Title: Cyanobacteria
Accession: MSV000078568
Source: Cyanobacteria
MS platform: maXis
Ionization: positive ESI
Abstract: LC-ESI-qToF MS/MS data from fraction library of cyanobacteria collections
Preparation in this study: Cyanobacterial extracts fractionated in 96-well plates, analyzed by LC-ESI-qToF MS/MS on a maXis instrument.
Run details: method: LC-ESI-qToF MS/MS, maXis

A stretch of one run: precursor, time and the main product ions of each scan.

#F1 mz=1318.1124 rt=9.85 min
[(681.264 100), (659.281 76), (621.240 54), (682.267 46), (637.302 38), (660.283 26), (676.260 24), (622.245 22), (638.304 18), (675.259 15), (651.255 14), (677.256 12), (661.287 12), (619.283 12), (683.277 12), (687.275 9), (678.258 8), (623.246 8), (605.244 8), (663.248 8), (684.296 7), (650.241 6)]

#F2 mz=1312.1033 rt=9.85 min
[(675.257 100), (681.262 64), (659.284 56), (676.257 48), (660.283 30), (621.241 26), (682.268 25), (677.259 20), (637.298 19), (649.238 10), (661.286 9), (651.249 8), (638.302 8), (650.238 5), (1295.580 5), (678.261 5), (663.249 5), (643.223 4), (683.266 4), (390.261 4), (652.246 4), (623.253 4)]

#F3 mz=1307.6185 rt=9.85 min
[(675.255 100), (659.283 69), (667.311 52), (676.259 49), (660.285 43), (681.263 37), (668.318 32), (637.303 23), (638.302 23), (682.263 19), (621.246 18), (639.310 17), (622.252 16), (677.255 14), (661.286 13), (669.319 12), (1295.572 12), (640.307 12), (649.237 11), (619.295 7), (1296.576 6), (651.301 6)]

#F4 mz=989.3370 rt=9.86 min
[(659.282 100), (660.286 62), (681.264 35), (621.244 13), (661.284 12), (663.259 10), (637.307 9), (682.264 6), (635.218 5), (507.751 5), (329.145 5), (154.121 4), (639.292 4), (619.298 4), (650.249 4), (687.327 4), (652.258 4), (538.242 4), (622.262 4), (345.364 4), (190.999 4), (649.249 4)]

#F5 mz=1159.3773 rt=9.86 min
[(637.300 100), (659.280 61), (660.284 54), (638.304 46), (619.290 22), (559.263 15), (620.290 14), (703.242 14), (639.309 13), (681.251 11), (640.317 11), (661.292 11), (704.246 10), (621.247 10), (643.215 9), (638.390 8), (590.817 6), (593.252 6), (873.134 6), (817.232 6), (363.919 5), (431.921 5)]

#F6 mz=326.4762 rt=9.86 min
[(256.258 100), (193.078 56), (233.087 56), (279.853 54), (251.116 50), (252.110 44), (157.102 43), (285.275 42), (173.152 41), (324.336 40), (259.108 39), (257.267 36)]

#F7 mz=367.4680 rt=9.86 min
[(317.131 100), (338.122 95), (247.243 88), (275.080 88), (304.121 88), (309.124 88), (242.086 86), (318.138 83), (342.118 82), (322.236 78), (137.987 77), (258.049 77), (341.125 72), (225.047 71), (289.095 68), (292.124 68), (365.074 65), (128.963 63), (145.097 63), (251.108 63), (99.993 60), (283.074 58)]

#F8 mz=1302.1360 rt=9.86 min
[(660.286 100), (659.282 65), (661.289 54), (662.291 16), (637.300 12), (667.310 12), (1297.585 11), (1298.585 9), (668.315 7), (638.303 6), (1296.584 4), (681.264 4), (619.288 3)]

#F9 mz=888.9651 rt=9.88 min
[(886.614 100), (618.377 72), (491.295 66), (604.386 42), (210.145 34), (602.378 25), (232.129 22), (620.396 21), (619.371 20), (732.475 19), (605.384 15), (377.234 15), (224.160 14), (473.256 14), (621.254 13), (492.299 13), (603.389 13), (606.378 12), (750.257 12), (179.128 12), (549.266 11), (731.484 10)]

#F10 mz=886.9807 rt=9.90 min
[(491.298 100), (604.386 50), (619.384 50), (618.382 49), (731.483 44), (602.376 42), (377.237 41), (492.301 33), (632.390 28), (210.149 26), (224.166 24), (465.316 22), (643.210 22), (660.266 22), (355.255 21), (510.399 21), (156.139 20), (621.261 20), (732.483 19), (616.380 18), (296.227 18), (617.396 18)]

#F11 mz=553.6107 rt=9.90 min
[(364.353 100), (185.127 97), (527.992 92), (551.278 82), (367.363 77), (273.180 73), (417.330 70), (268.087 68), (465.522 68), (551.823 68), (214.162 67), (446.324 67), (543.398 67), (226.950 65), (283.256 65), (433.263 65), (216.922 62), (264.152 62), (282.175 62), (516.262 62), (551.627 62), (398.257 60)]

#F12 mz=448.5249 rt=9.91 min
[(366.335 100), (367.339 30), (368.337 4), (102.089 4)]

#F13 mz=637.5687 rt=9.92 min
[(559.270 100), (619.293 74), (560.274 44), (620.295 23), (587.265 21), (588.268 11), (485.233 9), (561.277 9), (473.232 7), (549.283 7), (459.218 7), (503.242 6), (531.239 5), (621.298 5), (550.287 5), (421.236 4), (474.235 4), (477.223 4), (515.242 4), (422.246 4), (486.230 4), (460.219 3)]

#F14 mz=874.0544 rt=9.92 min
[(448.339 100), (366.336 52), (449.343 25), (367.339 11), (450.344 5)]

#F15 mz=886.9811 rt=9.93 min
[(602.374 100), (466.532 81), (464.314 58), (618.388 51), (491.294 42), (603.381 34), (465.317 30), (731.484 29), (366.336 24), (619.394 22), (632.377 22), (732.488 21), (467.534 18), (377.229 17), (224.162 17), (362.190 17), (356.259 15), (362.935 15), (492.305 15), (660.300 14), (814.520 14), (604.383 12)]

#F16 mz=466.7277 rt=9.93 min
[(464.313 100), (366.335 80), (243.286 46), (394.333 42), (242.280 41), (345.125 34), (342.664 30), (267.296 25), (459.182 25), (129.987 25), (260.758 25), (396.195 24), (405.289 24), (240.263 24), (366.182 24), (384.227 23), (384.344 23), (397.297 22), (413.801 22), (218.991 22), (365.159 22), (387.682 22)]

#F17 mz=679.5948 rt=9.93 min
[(635.286 100), (559.273 68), (663.321 60), (603.295 55), (619.291 55), (636.285 51), (604.298 47), (576.267 46), (607.280 43), (585.246 41), (513.225 37), (503.239 34), (548.280 33), (520.271 31), (492.212 30), (560.274 29), (588.288 29), (664.316 29), (506.237 27), (575.259 26), (632.302 22), (618.277 22)]

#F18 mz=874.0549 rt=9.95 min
[(448.340 100), (366.336 63), (449.342 27), (367.339 12), (450.344 4)]

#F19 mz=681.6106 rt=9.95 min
[(603.294 100), (635.285 76), (663.320 56), (548.277 43), (636.289 34), (591.296 33), (576.270 31), (585.244 30), (664.320 27), (607.283 26), (631.287 23), (491.215 22), (575.261 20), (604.300 20), (608.289 19), (632.289 19), (502.233 18), (577.277 18), (559.275 17), (586.251 17), (517.226 16), (492.213 16)]

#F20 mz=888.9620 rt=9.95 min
[(602.377 100), (466.533 43), (603.382 39), (464.312 23), (886.615 19), (491.296 14), (467.540 13), (465.314 13), (618.375 11), (366.333 10), (604.381 9), (492.292 7), (489.291 7), (731.482 6), (362.193 6), (605.381 5), (619.378 5), (224.163 5), (620.381 5), (814.509 4), (363.195 4), (621.395 4)]

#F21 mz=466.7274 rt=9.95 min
[(366.332 100), (464.307 91), (398.235 39), (329.240 35), (425.283 35), (186.981 32), (394.331 31), (146.063 30), (154.018 28), (401.217 28), (243.280 27), (344.187 27), (359.200 27), (243.081 27), (334.277 27), (369.234 27), (175.006 26), (195.102 26), (270.312 25), (426.251 25), (125.128 24), (168.066 24)]

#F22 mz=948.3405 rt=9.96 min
[(522.596 100), (523.598 43), (366.336 11), (524.604 10), (632.387 5), (659.278 4), (494.565 4), (448.340 3), (449.343 3)]

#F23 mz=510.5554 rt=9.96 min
[(508.578 100), (254.143 10), (343.110 9), (508.295 9), (499.351 9), (449.297 8), (359.277 8), (468.300 8), (380.282 8), (486.169 8), (397.233 7), (453.791 7), (508.371 7), (271.797 7), (329.237 7), (368.352 7), (450.343 7), (493.342 7), (509.022 7), (144.076 7), (306.897 7), (363.780 7)]

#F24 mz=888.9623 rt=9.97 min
[(602.377 100), (603.379 41), (466.534 40), (886.610 25), (464.311 23), (604.381 11), (467.535 10), (491.298 6), (448.337 6), (248.124 5), (814.513 5), (475.273 5), (489.294 5), (419.255 4), (492.289 4), (605.374 4), (620.384 4), (619.371 4), (618.375 4), (465.312 4), (224.161 3), (362.195 3)]

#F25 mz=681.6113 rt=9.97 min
[(604.304 100), (635.287 99), (576.269 86), (548.276 75), (607.294 71), (631.292 69), (585.247 57), (636.290 51), (502.236 51), (545.258 50), (603.296 49), (663.306 49), (575.268 48), (577.280 47), (591.295 43), (501.226 41), (608.294 41), (559.262 40), (549.275 37), (620.260 36), (486.199 29), (547.272 29)]

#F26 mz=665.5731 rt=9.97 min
[(559.266 100), (560.274 59), (459.218 37), (587.264 35), (619.287 34), (623.323 27), (531.231 27), (659.803 26), (561.276 25), (662.295 24), (662.483 23), (430.909 21), (573.243 21), (476.226 21), (514.219 21), (660.317 21), (503.244 20), (298.079 19), (620.289 19), (662.379 18), (662.963 18), (367.085 17)]

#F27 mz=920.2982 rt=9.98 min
[(494.563 100), (495.570 44), (602.374 24), (226.948 20), (603.376 14), (918.601 14), (478.304 13), (632.383 11), (496.299 11), (633.401 11), (763.478 10), (269.957 9), (917.583 9), (448.337 8), (362.935 8), (455.250 8), (106.951 8), (449.356 8), (550.241 8), (244.174 8), (906.840 8), (916.615 8)]

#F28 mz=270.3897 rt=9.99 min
[(212.100 100), (199.159 93), (95.089 87), (184.022 81), (163.110 78), (252.269 74)]

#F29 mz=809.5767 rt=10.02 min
[(731.208 100), (732.212 45), (791.230 37), (575.263 30), (759.202 29), (733.212 27), (792.231 25), (576.268 20), (561.245 19), (631.167 14), (603.267 14), (560.274 14), (636.290 13), (653.289 12), (635.286 9), (226.948 9), (604.274 9), (631.295 9), (722.225 8), (637.295 8), (750.262 8), (760.208 8)]

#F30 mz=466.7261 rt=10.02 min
[(242.281 100), (433.110 84), (425.332 72), (310.838 71), (464.299 63), (270.322 59), (427.756 59), (352.790 56), (444.150 56), (217.099 55), (383.229 53), (385.179 51), (430.208 51), (221.131 49), (253.148 48), (299.191 47), (374.342 47), (423.319 47)]

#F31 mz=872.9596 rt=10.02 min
[(602.375 100), (603.384 33), (366.334 24), (362.192 22), (491.297 20), (448.338 17), (870.582 15), (449.334 14), (869.568 12), (731.473 10), (362.919 9), (476.286 9), (248.123 9), (620.383 9), (604.383 8), (184.070 8), (727.307 8), (522.595 8), (600.713 8), (211.162 8), (155.965 7), (224.165 7)]

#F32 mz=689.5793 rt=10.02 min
[(549.287 100), (550.287 45), (571.269 24), (616.265 24), (599.264 19), (503.243 17), (421.235 11), (543.263 9), (572.272 9), (497.232 8), (498.204 7), (617.314 7), (600.267 7), (444.233 7), (617.270 6), (551.292 6), (587.263 6), (646.302 6), (598.258 6), (439.132 6), (226.962 6), (474.203 6)]

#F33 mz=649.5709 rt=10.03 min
[(575.263 100), (501.228 57), (549.284 53), (502.229 53), (576.268 50), (577.270 44), (475.214 43), (547.281 38), (503.244 37), (547.229 32), (566.277 31), (448.261 31), (522.304 31), (647.429 31), (449.268 29), (476.217 29), (534.225 28), (521.271 27), (474.240 26), (521.305 26), (548.281 26), (619.291 24)]

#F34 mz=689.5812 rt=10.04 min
[(549.285 100), (550.284 43), (571.267 31), (599.258 25), (616.266 15), (421.234 13), (503.246 11), (645.303 10), (551.289 9), (572.267 8), (588.267 7), (617.271 7), (687.527 7), (497.229 7), (487.221 6), (598.233 6), (615.260 6), (661.295 6), (498.246 6), (521.251 6), (584.227 6), (498.201 6)]

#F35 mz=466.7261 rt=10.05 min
[(464.317 100), (386.262 93), (156.101 91), (211.133 89), (464.268 86), (149.135 80), (443.240 80), (325.237 75), (353.306 75), (135.044 71), (426.296 70), (329.249 68), (270.304 64), (419.023 64), (214.255 62)]

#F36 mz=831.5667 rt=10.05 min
[(667.308 100), (632.384 67), (593.254 41), (637.317 41), (771.209 39), (326.128 38), (675.282 36), (604.351 34), (615.247 34), (262.148 34), (603.286 31), (394.893 31), (224.163 30), (565.278 30), (772.199 30), (551.279 29), (303.148 28), (609.975 27), (613.203 27), (703.311 27), (114.055 26), (704.330 26)]

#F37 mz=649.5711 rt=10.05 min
[(549.284 100), (576.270 62), (647.431 49), (594.279 44), (634.323 42), (607.300 40), (609.299 36), (575.263 34), (473.244 34), (503.250 31), (573.276 31), (465.230 30), (577.275 29), (442.867 27), (547.228 27), (565.273 27), (504.255 26), (560.280 26), (635.285 25), (489.229 23), (500.279 22), (593.270 22)]

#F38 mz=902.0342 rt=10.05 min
[(620.386 100), (621.390 52), (622.396 19), (239.086 16), (226.949 14), (616.386 13), (831.208 13), (366.186 11), (479.275 11), (566.908 9), (606.315 9), (899.617 8), (352.174 8), (480.267 8), (494.564 8), (618.359 8), (210.145 8), (632.388 8), (619.345 7), (831.253 7), (283.018 7), (474.721 7)]

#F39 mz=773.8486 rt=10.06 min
[(547.334 100), (420.232 65), (548.334 39), (685.225 25), (421.235 19), (683.222 19), (419.283 16), (549.338 12), (226.949 12), (495.570 11), (362.921 10), (771.474 10), (522.602 8), (292.185 8), (422.234 8), (711.230 7), (684.224 6), (379.921 6), (324.137 5), (488.225 5), (235.162 5), (349.665 5)]

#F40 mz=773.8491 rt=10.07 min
[(547.336 100), (420.233 47), (548.340 32), (685.217 26), (419.286 22), (421.233 14), (771.478 14), (759.254 12), (158.960 12), (683.225 12), (549.339 11), (228.951 11), (655.286 11), (757.265 10), (712.245 9), (226.953 9), (686.350 9), (758.253 9), (656.287 8), (711.214 8), (507.327 8), (362.929 7)]

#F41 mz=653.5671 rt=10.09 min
[(651.313 100), (549.283 25), (635.291 19), (503.248 18), (633.299 17), (650.277 17), (504.241 16), (465.225 15), (576.267 15), (522.301 15), (607.288 15), (565.279 14), (566.289 14), (594.301 14), (636.284 14), (567.287 13), (492.231 13), (521.291 12), (645.283 12), (422.235 12), (594.270 12), (463.212 11)]

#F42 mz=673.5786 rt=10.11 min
[(599.263 100), (601.277 94), (627.257 91), (600.267 89), (655.291 65), (609.243 50), (499.212 44), (633.303 44), (628.260 38), (602.283 34), (656.286 30), (610.253 27), (510.234 26), (583.267 24), (537.221 24), (509.197 21), (539.208 21), (555.230 20), (521.198 19), (443.217 19), (538.236 18), (584.265 18)]

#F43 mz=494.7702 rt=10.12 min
[(242.279 100), (492.555 86), (226.951 70), (158.964 44), (226.987 44), (243.290 43), (491.837 43), (288.920 42), (317.327 41), (139.072 39), (438.765 39), (410.421 38), (430.894 38), (256.308 38), (462.241 38), (492.511 38), (177.124 37), (444.960 37), (471.808 37), (427.341 36), (461.403 35), (131.082 34)]

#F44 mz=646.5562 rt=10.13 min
[(559.271 100), (633.307 59), (587.265 19), (579.294 8), (605.279 7), (549.285 7), (577.282 6), (459.215 4), (578.289 4), (503.242 4), (561.287 3)]

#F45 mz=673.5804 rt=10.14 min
[(599.263 100), (627.258 45), (600.269 44), (655.290 28), (628.260 26), (601.274 22), (583.268 21), (609.248 18), (537.227 14), (656.295 13), (584.272 12), (602.281 10), (538.231 10), (633.305 10), (629.305 7), (555.236 7), (561.286 7), (629.264 7), (539.203 6), (571.233 6), (581.250 6), (556.244 6)]

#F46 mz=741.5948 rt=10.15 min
[(673.301 100), (674.303 40), (621.243 35), (695.283 24), (622.249 14), (696.285 11), (599.262 9), (628.262 8), (627.262 7), (623.254 7), (675.305 7), (537.223 6), (601.276 6), (639.254 6), (655.281 5), (600.270 5), (629.311 4), (697.279 4), (609.246 4), (651.248 4), (649.241 4), (629.272 3)]

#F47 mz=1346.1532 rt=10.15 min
[(695.283 100), (673.300 65), (696.286 57), (621.245 49), (674.306 30), (622.240 17), (651.316 17), (690.278 14), (691.278 14), (652.318 13), (697.291 13), (651.252 12), (649.241 12), (689.274 11), (675.302 7), (692.276 7), (717.265 7), (623.250 7), (633.302 7), (652.247 6), (644.224 6), (629.267 6)]

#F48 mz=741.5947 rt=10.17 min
[(673.299 100), (674.301 34), (621.243 28), (695.281 24), (599.263 16), (696.289 13), (675.301 10), (622.246 8), (697.282 7), (583.258 7), (627.258 6), (600.265 6), (655.289 6), (537.230 5), (651.251 5), (656.292 5), (628.257 5), (629.311 5), (623.255 4), (602.281 4), (645.265 3), (601.278 3)]

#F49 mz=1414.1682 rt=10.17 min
[(673.299 100), (717.264 96), (643.227 64), (718.266 55), (674.302 39), (644.229 31), (695.274 22), (673.238 18), (651.256 14), (1367.572 13), (629.272 13), (651.315 13), (675.306 13), (671.217 12), (719.267 12), (621.242 10), (630.285 9), (676.333 9), (652.250 9), (674.243 8), (645.243 8), (1370.606 7)]

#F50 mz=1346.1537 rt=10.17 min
[(673.298 100), (695.281 97), (621.248 62), (696.284 59), (674.299 48), (689.274 29), (622.242 23), (651.316 21), (690.272 18), (697.284 16), (652.318 16), (649.238 15), (675.306 12), (650.256 12), (677.276 11), (651.253 11), (678.287 10), (691.280 10), (1323.630 10), (652.258 10), (692.279 8), (698.345 8)]

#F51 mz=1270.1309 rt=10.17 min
[(619.291 100), (651.317 66), (621.306 65), (620.293 61), (652.320 33), (673.298 21), (622.310 18), (653.323 14), (633.311 12), (623.307 10), (620.378 6), (674.302 6), (637.285 6), (634.320 5), (675.301 4), (559.272 4), (1250.464 4), (676.306 3), (717.258 3), (621.227 3), (718.262 3), (616.406 3)]

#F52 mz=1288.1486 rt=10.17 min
[(637.302 100), (651.319 86), (673.301 65), (652.321 41), (638.306 40), (633.305 25), (674.306 23), (653.323 21), (634.307 20), (619.293 15), (620.295 12), (559.268 8), (635.314 7), (641.268 5), (675.306 5), (561.276 4), (639.306 4), (604.954 4), (762.271 4), (636.292 3), (719.248 3), (644.487 3)]

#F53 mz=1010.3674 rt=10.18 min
[(673.299 100), (674.300 58), (695.282 26), (696.283 17), (621.238 17), (675.301 15), (651.249 14), (967.235 13), (362.237 10), (651.316 8), (652.317 8), (831.262 8), (633.300 8), (717.246 7), (430.906 7), (675.377 7), (695.199 7), (635.311 6), (566.870 6), (925.179 6), (689.288 6), (599.272 6)]

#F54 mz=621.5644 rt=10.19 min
[(561.287 100), (562.290 50), (619.294 18), (461.231 17), (533.257 16), (593.279 14), (460.225 13), (505.224 11), (563.292 11), (462.235 8), (447.216 8), (534.255 6), (473.230 6), (459.218 6), (575.266 5), (487.248 5), (592.265 5), (594.280 5), (474.236 4), (547.268 3)]

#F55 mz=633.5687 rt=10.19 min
[(559.269 100), (619.289 31), (587.263 30), (560.272 25), (473.232 13), (549.289 10), (515.243 9), (531.241 9), (550.283 9), (503.246 9), (458.246 8), (577.276 8), (485.225 7), (620.290 7), (486.201 7), (578.295 7), (474.229 7), (486.239 6), (407.220 6), (536.292 6), (588.262 6), (459.214 6)]

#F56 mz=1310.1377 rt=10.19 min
[(673.299 100), (674.302 47), (659.284 33), (660.290 21), (689.280 18), (651.316 17), (652.323 16), (643.283 12), (690.277 10), (653.315 9), (675.307 7), (621.300 7), (623.309 7), (635.306 7), (655.314 6), (692.270 6), (633.303 6), (644.286 6), (627.276 5), (1264.585 5), (449.260 5), (693.328 5)]

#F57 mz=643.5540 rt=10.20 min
[(540.255 100), (539.242 87), (640.313 72), (527.201 59), (619.948 44), (613.262 40), (490.590 38), (566.369 36), (243.116 35), (210.122 35), (611.407 35), (638.827 35), (465.232 34), (159.084 33), (590.269 33), (528.204 33), (469.193 32), (537.210 32), (514.262 31), (519.229 31), (226.954 30), (143.089 29)]

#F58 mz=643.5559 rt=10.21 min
[(539.244 100), (540.247 51), (640.314 35), (484.221 33), (541.239 29), (562.277 26), (640.300 25), (640.956 24), (583.265 23), (469.199 23), (611.260 21), (585.493 20), (505.443 19), (615.330 19), (622.299 18), (158.961 18), (504.231 18), (291.185 17), (527.204 17), (210.145 17), (486.223 17), (640.453 16)]

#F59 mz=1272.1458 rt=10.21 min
[(621.308 100), (651.317 52), (622.309 46), (652.319 26), (633.307 16), (623.311 11), (634.309 5), (653.322 5), (659.280 4)]

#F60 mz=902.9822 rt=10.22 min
[(616.393 100), (617.396 39), (632.388 10), (489.293 9), (262.136 8), (503.313 8), (376.208 7), (644.292 6), (618.396 6), (643.285 6), (433.262 5), (620.391 5), (504.309 5), (634.398 5), (224.161 4), (829.539 4), (434.274 4), (900.620 4), (619.381 4), (508.580 4), (401.214 4), (837.572 3)]

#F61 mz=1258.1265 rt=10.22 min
[(643.289 100), (621.307 65), (644.290 33), (622.310 31), (637.303 30), (638.302 17), (619.293 6), (623.312 6), (645.291 4), (620.288 3)]

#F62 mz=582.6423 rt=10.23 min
[(224.165 100), (268.889 85), (278.199 85), (272.198 82), (158.964 80), (579.936 77), (210.142 76), (271.900 76), (213.173 73), (226.945 71), (366.343 71), (413.256 71), (449.152 71), (511.288 68), (562.300 67), (214.154 65), (362.253 65), (242.924 64), (536.578 62), (541.628 62), (145.096 61), (561.277 61)]

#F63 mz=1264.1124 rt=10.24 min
[(643.287 100), (644.289 50), (621.305 20), (622.307 16), (645.301 13), (623.309 7), (639.323 5), (651.314 4), (638.309 4), (659.283 4), (621.395 3), (624.319 3), (637.982 3), (675.307 3), (641.263 3)]
